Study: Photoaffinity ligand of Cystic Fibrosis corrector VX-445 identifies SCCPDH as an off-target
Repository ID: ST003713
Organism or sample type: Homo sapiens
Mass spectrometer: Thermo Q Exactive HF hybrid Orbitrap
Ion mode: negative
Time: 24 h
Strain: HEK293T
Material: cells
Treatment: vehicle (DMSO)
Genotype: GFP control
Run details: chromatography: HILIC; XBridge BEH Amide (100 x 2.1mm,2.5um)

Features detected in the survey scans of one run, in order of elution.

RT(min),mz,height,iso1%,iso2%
6.26,182.074,1.9e5,-,-
6.26,71.014,9.1e4,-,-
6.26,163.060,3.6e4,-,-
6.28,157.011,4.3e4,-,-
6.29,295.065,4.0e4,-,-
6.29,271.104,7.2e4,-,-
6.31,217.048,1.8e5,7,33
6.31,244.067,2.9e4,-,-
6.31,123.901,2.5e4,-,-
6.32,326.903,2.7e4,-,-
6.33,136.862,3.4e4,-,-
6.33,394.891,2.9e4,-,-
6.33,254.926,2.9e4,-,-
6.34,134.864,6.9e4,-,-
6.34,134.865,4.3e4,-,-
6.35,132.867,1.2e5,-,-
6.43,102.956,4.6e4,-,-
6.45,187.999,3.8e4,-,-
6.47,300.076,4.1e4,-,-
6.47,97.012,2.7e4,-,-
6.48,161.045,1.6e5,8,-
6.48,226.065,8.1e4,-,-
6.48,120.012,4.9e4,-,-
6.49,242.052,1.5e5,7,-
6.49,143.034,9.8e4,8,-
6.49,149.045,4.2e4,-,-
6.49,269.088,2.0e5,-,-
6.49,71.014,1.7e5,-,-
6.49,113.024,1.5e5,6,-
6.49,131.034,4.6e4,-,-
6.49,164.956,4.0e4,-,-
6.50,293.049,1.1e5,12,-
6.50,158.978,3.0e4,-,-
6.50,119.034,1.8e5,5,-
6.50,101.024,1.1e5,6,-
6.50,143.034,1.1e5,-,-
6.50,105.019,9.2e4,-,-
6.50,87.009,5.6e4,-,-
6.50,264.072,3.9e4,-,-
6.50,84.009,3.1e4,-,-
6.50,161.045,1.7e5,-,-
6.51,174.955,6.9e4,-,-
6.51,367.105,3.4e4,-,-
6.51,285.083,2.5e4,-,-
6.52,277.033,2.9e4,-,-
6.53,143.034,8.7e4,-,-
6.59,514.673,6.7e4,43,-
6.63,211.001,6.2e4,-,-
6.65,129.975,4.6e4,-,-
6.65,333.092,2.4e4,-,-
6.68,261.073,3.9e4,-,-
6.70,235.926,5.1e4,-,-
6.75,245.043,3.3e4,-,-
6.78,132.867,1.3e5,-,-
6.78,91.030,2.5e4,-,-
6.82,190.928,5.6e4,-,-
6.82,134.865,4.3e4,-,-
6.82,285.073,3.0e4,-,-
6.83,303.083,1.5e5,13,-
6.83,325.065,5.9e4,13,-
6.83,136.862,4.4e4,-,-
6.83,299.098,2.4e4,-,-
6.84,134.864,7.6e4,-,-
6.85,302.099,3.0e4,14,-
6.87,146.965,5.9e4,-,-
6.90,334.025,2.6e4,-,-
6.90,266.037,3.3e4,-,-
6.90,198.049,2.0e5,6,-
6.90,351.101,4.3e4,-,-
6.90,188.020,2.7e4,-,-
6.91,215.039,4.5e4,-,-
6.91,250.021,2.8e4,-,-
6.92,436.165,4.2e4,-,-
6.93,283.114,2.7e5,9,-
6.94,545.253,3.4e4,-,-
6.94,676.323,2.9e4,23,-
6.95,261.064,3.5e4,-,-
6.96,654.341,7.0e4,26,-
6.96,107.025,5.4e4,-,-
6.97,133.013,2.5e5,-,-
6.97,392.201,7.8e4,16,-
6.97,523.271,4.1e4,21,-
6.97,785.412,4.9e4,30,-
6.97,131.058,4.3e4,-,-
6.98,261.132,1.8e5,-,-
6.98,131.065,1.5e5,-,-
6.98,78.959,1.2e5,-,-
6.98,89.037,2.5e4,-,-
6.98,700.347,2.4e4,32,-
7.00,112.051,1.5e5,5,-
7.00,132.867,1.4e5,-,-
7.00,226.083,1.0e5,-,-
7.00,274.974,4.0e4,-,-
7.01,339.008,2.4e4,-,-
7.01,112.051,1.5e5,-,-
7.01,124.006,8.2e4,-,-
7.01,179.055,5.9e4,-,-
7.01,225.061,4.0e4,-,-
7.01,147.029,2.6e4,-,-
7.01,116.928,1.2e5,-,-
7.01,105.019,6.2e4,-,-
7.01,136.862,4.7e4,-,-
7.01,162.998,2.7e4,-,-
7.02,170.987,4.3e4,-,-
7.02,766.334,2.4e4,-,-
7.02,383.015,2.4e4,-,-
7.02,405.016,2.8e4,-,-
7.03,373.124,5.4e4,-,-
7.03,635.264,4.5e4,24,-
7.03,337.044,4.2e4,-,-
7.03,138.970,3.3e4,-,-
7.03,526.176,2.7e4,-,-
7.03,504.194,2.7e4,-,-
7.03,134.864,9.9e4,-,-
7.03,115.003,9.6e4,-,-
7.03,252.994,4.4e4,-,-
7.03,341.004,3.6e4,-,-
7.03,229.937,3.3e4,-,-
7.03,368.161,3.2e4,-,-
7.03,289.068,3.1e4,-,-
7.03,437.023,2.5e4,-,-
7.04,192.989,2.4e4,-,-
7.04,331.022,2.4e4,-,-
7.04,187.941,1.7e5,-,-
7.04,191.019,8.4e4,-,-
7.04,242.055,6.5e4,-,-
7.04,176.997,4.1e4,-,-
7.04,128.996,3.0e4,-,-
7.04,390.143,2.9e4,-,-
7.04,92.996,1.0e5,-,-
7.04,134.865,6.0e4,-,-
7.04,638.169,2.7e4,-,-
7.05,202.997,1.0e5,-,-
7.05,264.037,9.5e4,-,-
7.05,485.117,5.2e4,-,-
7.05,217.013,3.6e4,-,-
7.05,611.224,3.3e4,-,-
7.05,128.034,2.5e4,-,-
7.05,232.932,6.8e4,-,-
7.05,185.006,6.5e4,-,-
7.05,597.110,5.0e4,-,-
7.05,188.981,4.9e4,-,-
7.05,317.007,3.3e4,-,-
7.05,390.870,3.1e4,-,-
7.05,224.978,2.4e4,-,-
7.06,287.052,1.5e5,-,-
7.06,235.003,6.0e4,-,-
7.06,267.010,5.6e4,-,-
7.06,153.000,2.9e4,-,-
7.06,463.022,2.4e4,-,-
7.06,220.988,5.0e4,-,-
7.06,173.980,2.5e4,-,-
7.07,320.062,1.0e5,11,-
7.07,360.072,9.7e4,13,-
7.07,190.951,7.3e4,-,-
7.07,497.172,4.3e4,-,-
7.07,305.079,3.1e4,-,-
7.07,381.019,3.0e4,-,-
7.07,466.040,2.6e4,-,-
7.07,378.019,2.4e4,-,-
7.07,371.066,1.0e5,10,-
7.07,251.913,7.5e4,-,-
7.07,472.064,6.0e4,-,-
7.07,302.052,3.2e4,-,-
7.07,475.190,2.9e4,-,-
7.08,285.000,4.1e4,-,-
7.08,299.016,3.5e4,-,-
7.08,367.003,3.1e4,-,-
7.08,399.010,2.9e4,-,-
7.08,334.970,8.1e4,-,-
7.08,138.984,7.2e4,-,-
7.08,193.907,2.6e4,-,-
7.08,334.997,2.5e4,-,-
7.08,468.945,4.6e4,-,-
7.08,483.059,3.5e4,-,-
7.08,212.933,2.5e4,-,-
7.09,244.960,2.1e5,-,-
7.09,356.952,9.8e4,-,-
7.09,490.927,3.4e4,-,-
7.09,208.962,3.1e4,-,-
7.10,210.910,5.0e4,-,-
7.11,378.934,6.1e4,-,-
7.12,178.972,8.4e4,-,-
7.13,230.944,2.7e4,-,-
7.13,217.119,3.1e4,-,-
7.14,312.947,3.1e4,-,-
7.17,374.213,3.2e4,-,-
7.18,373.209,1.7e5,-,-
7.19,106.041,4.3e4,-,-
7.19,409.186,2.8e4,-,-
7.22,127.050,8.1e4,8,-
7.26,374.094,6.4e4,13,-
7.26,347.075,4.5e4,-,-
7.27,252.025,7.5e4,-,-
7.27,146.965,6.9e4,-,-
7.28,186.038,1.7e5,-,-
7.28,430.156,1.3e5,19,-
7.28,192.033,8.2e4,-,-
7.28,96.969,1.3e5,-,-
7.28,393.066,2.5e4,-,-
7.29,231.098,1.6e5,12,-
7.29,215.103,4.9e4,-,-
7.29,327.079,1.0e5,10,-
7.29,203.028,2.4e5,-,-
7.29,110.984,2.1e5,-,-
7.29,136.862,4.4e4,-,-
7.29,415.021,2.4e4,-,-
7.30,96.969,1.6e5,-,-
7.30,332.032,6.2e4,-,-
7.30,478.074,2.6e4,-,-
7.30,487.020,2.5e4,-,-
7.30,337.034,2.7e4,-,-
7.30,194.988,2.6e4,-,-
7.30,72.993,2.4e4,-,-
7.31,176.009,8.2e4,-,-
7.31,259.979,6.3e4,24,-
7.31,100.933,4.3e4,-,-
7.31,327.005,4.1e4,-,-
7.31,412.087,3.2e4,-,-
7.31,128.996,2.6e4,-,-
7.31,215.949,2.6e4,-,-
7.31,434.214,2.5e4,-,-
7.32,203.028,1.8e5,-,-
7.32,304.079,1.2e5,-,-
7.32,237.109,1.1e5,-,-
7.32,245.095,8.8e4,-,-
7.32,238.010,7.3e4,-,-
7.32,72.009,7.3e4,-,-
7.32,230.043,5.0e4,-,-
7.32,82.954,3.5e4,-,-
7.32,226.994,3.4e4,-,-
7.32,286.026,3.1e4,-,-
7.32,468.199,2.7e4,-,-
7.32,378.037,1.5e5,16,-
7.32,290.021,1.0e5,-,-
7.32,260.094,9.4e4,15,-
7.32,410.087,5.6e4,-,-
7.32,216.027,4.5e4,-,-
7.32,241.010,4.0e4,-,-
7.32,323.013,3.9e4,-,-
7.32,355.020,3.8e4,-,-
7.32,468.119,3.6e4,-,-
7.32,130.992,3.6e4,-,-
7.32,209.004,3.3e4,-,-
7.32,275.065,3.3e4,-,-
7.32,387.026,3.0e4,-,-
7.32,401.005,2.8e4,-,-
7.32,147.029,2.7e4,-,-
7.32,244.098,2.7e4,-,-
7.32,337.029,2.6e4,-,-
7.32,433.011,2.6e4,-,-
7.32,116.995,2.5e4,-,-
7.32,305.023,2.4e4,-,-
7.33,159.077,4.7e4,-,-
7.33,298.114,3.6e4,-,-
7.33,273.017,3.4e4,-,-
7.33,256.985,3.3e4,-,-
7.33,105.019,3.0e4,-,-
7.33,326.061,2.7e4,-,-
7.33,116.928,1.5e5,-,-
7.33,144.991,4.8e4,-,-
7.33,178.006,3.2e4,-,-
7.33,304.984,3.1e4,-,-
7.33,243.923,2.4e4,-,-
7.33,160.061,2.8e5,-,-
7.33,291.007,4.2e4,-,-
7.33,176.997,3.7e4,-,-
7.33,431.016,2.6e4,-,-
7.33,291.029,2.4e4,-,-
7.34,400.131,7.5e4,-,-
7.34,391.001,3.3e4,-,-
7.34,333.018,2.7e4,-,-
7.34,136.964,2.5e4,-,-
7.34,553.128,2.4e4,-,-
7.34,177.033,6.2e4,-,-
7.34,351.008,3.1e4,-,-
7.34,207.946,2.7e4,-,-
7.34,149.045,2.6e4,-,-
7.35,308.998,3.5e4,-,-
7.35,319.002,3.1e4,-,-
7.35,152.996,3.7e4,-,-
7.36,239.077,4.9e4,-,-
7.36,203.103,3.9e4,-,-
7.36,116.928,1.3e5,-,-
7.36,373.010,3.9e4,-,-
7.36,142.050,3.8e4,-,-
7.36,153.000,3.0e4,-,-
7.36,301.102,2.6e4,-,-
7.36,286.996,2.5e4,-,-
7.37,358.136,1.6e5,14,-
7.37,903.466,7.8e4,89,-
7.37,116.071,2.9e4,-,-
7.37,302.073,8.6e4,12,-
7.38,275.054,1.7e5,10,32
7.39,146.987,3.3e4,-,-
7.41,243.098,1.6e5,11,-
7.41,390.870,3.6e4,-,-
7.41,260.958,5.6e4,-,-
7.41,127.000,3.4e4,-,-
7.41,349.013,3.4e4,-,-
7.42,115.003,1.5e5,-,-
7.42,191.019,1.2e5,9,-
7.42,216.087,1.1e5,10,-
7.42,112.040,1.1e5,-,-
7.42,185.006,6.4e4,-,-
7.42,334.997,2.6e4,-,-
7.42,399.010,2.5e4,-,-
7.42,200.998,2.5e4,-,-
7.42,187.941,1.3e5,-,-
7.42,217.013,3.7e4,-,-
7.42,111.008,3.2e4,-,-
7.42,299.016,2.9e4,-,-
7.42,229.937,2.6e4,-,-
7.42,217.975,2.4e4,-,-
7.43,138.984,1.9e5,5,5
7.43,190.017,9.5e4,-,-
7.43,267.010,4.9e4,-,-
7.43,219.955,3.7e4,-,-
7.43,202.997,1.3e5,-,-
7.43,106.041,1.1e5,-,-
7.43,381.019,2.9e4,-,-
7.44,240.051,2.7e5,11,-
7.44,110.024,1.3e5,-,-
7.44,321.049,8.5e4,14,-
7.44,235.003,6.7e4,-,-
7.44,232.931,5.4e4,-,-
7.44,196.976,3.2e4,-,-
7.44,343.047,8.1e4,-,-
7.44,317.007,4.3e4,-,-
7.44,80.017,4.2e4,-,-
7.44,685.097,3.5e4,-,-
7.44,284.041,3.3e4,-,-
7.44,216.051,2.9e4,-,-
7.44,372.974,2.8e4,-,-
7.44,249.019,2.4e4,-,-
7.45,410.032,7.7e4,16,-
7.45,128.034,3.6e4,-,-
7.45,462.003,3.4e4,-,-
7.45,130.050,2.9e4,-,-
7.45,138.984,2.1e5,-,-
7.45,285.000,4.2e4,-,-
7.45,368.979,4.1e4,-,-
7.45,188.981,4.0e4,-,-
7.45,353.035,3.2e4,-,-
7.45,111.008,2.9e4,-,-
7.46,414.985,5.2e4,-,-
7.46,252.994,4.0e4,-,-
7.46,367.003,3.2e4,-,-
7.46,641.133,8.0e4,22,-
7.46,358.018,2.8e4,-,-
7.47,364.026,5.7e4,-,-
7.47,419.988,3.3e4,-,-
7.47,707.079,2.6e4,-,-
7.47,138.984,2.0e5,-,-
7.47,220.987,4.5e4,-,-
7.48,663.115,8.9e4,-,-
7.48,106.041,9.1e4,-,-
7.49,357.104,2.5e4,-,-
7.49,432.013,2.6e4,-,-
7.50,418.039,3.3e4,-,-
7.50,664.118,2.5e4,-,-
7.50,440.021,3.7e4,-,-
7.52,194.012,6.1e4,-,-
7.53,138.984,1.0e5,-,-
7.54,290.088,4.8e4,-,-
7.58,211.001,3.5e4,-,-
7.61,229.083,3.6e4,-,-
7.64,146.965,3.5e4,-,-
7.65,133.013,2.5e5,-,-
7.68,136.862,3.6e4,-,-
7.68,132.867,1.2e5,-,-
7.70,341.109,7.2e4,13,-
7.70,455.102,3.8e4,22,-
7.70,379.083,2.6e4,-,-
7.71,387.115,2.5e5,14,3
7.71,377.086,8.6e4,-,-
7.72,404.105,1.0e5,12,-
7.72,230.039,3.2e4,-,-
7.73,487.178,1.9e5,17,5
7.73,213.049,1.2e5,7,-
7.73,265.021,4.3e4,-,-
7.73,331.995,3.8e4,30,-
7.73,381.100,2.8e4,-,-
7.73,164.038,3.8e4,-,-
7.73,511.107,2.9e4,-,-
7.74,313.113,1.6e5,10,-
7.74,116.928,8.8e4,-,-
7.74,481.164,3.1e4,-,-
7.74,168.990,1.9e5,-,-
7.74,291.131,6.0e4,11,-
7.74,337.042,2.9e4,-,-
7.74,243.038,2.7e4,-,-
7.74,432.059,2.6e4,-,-
7.75,109.040,4.7e4,-,-
7.75,101.072,3.3e4,-,-
7.76,336.079,5.5e4,-,-
7.76,314.097,1.5e5,12,-
7.76,488.162,1.9e5,15,-
7.77,359.045,4.3e4,-,-
7.78,338.066,2.9e4,-,-
